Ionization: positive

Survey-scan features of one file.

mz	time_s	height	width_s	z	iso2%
548.293	165	2.1e4	2	2	-
599.387	165	1.4e4	2	-	-
365.186	165	1.1e4	3	-	-
384.869	165	7.5e3	2	3	-
378.515	165	6.2e3	2	-	-
524.200	165	6.1e3	2	2	-
607.629	165	5.5e3	2	3	-
218.151	165	5.3e3	7	-	-
566.832	165	4.8e3	2	-	-
343.538	166	2.9e4	2	3	-
263.138	166	1.7e4	2	-	-
418.553	166	1.4e4	2	-	-
514.805	166	1.4e4	2	2	-
415.253	166	1.2e4	2	-	-
300.198	166	7.2e3	3	-	-
627.325	166	7.0e3	2	2	-
522.783	166	7.0e3	2	2	-
272.933	166	6.8e3	11	-	-
576.800	166	5.5e3	2	2	-
419.222	166	5.4e3	2	-	-
441.270	166	4.9e3	2	-	-
236.999	166	4.5e3	6	-	-
365.384	166	4.5e3	3	-	-
126.989	166	4.2e3	6	-	-
731.389	166	4.0e3	2	-	-
450.658	166	1.2e4	2	2	-
582.281	166	1.0e4	2	3	-
845.423	166	6.5e3	2	-	-
862.360	166	6.4e3	2	1	-
326.169	166	6.2e3	2	-	-
525.871	166	5.9e3	2	-	-
536.798	166	1.8e4	3	2	-
442.197	166	1.1e4	2	2	-
544.957	166	7.3e3	3	3	-
608.994	166	4.9e3	1	3	-
257.975	166	4.5e3	19	-	-
457.121	167	9.9e3	2	-	-
495.767	167	8.0e3	2	2	-
544.629	167	7.8e3	3	-	-
343.131	167	6.8e3	2	-	-
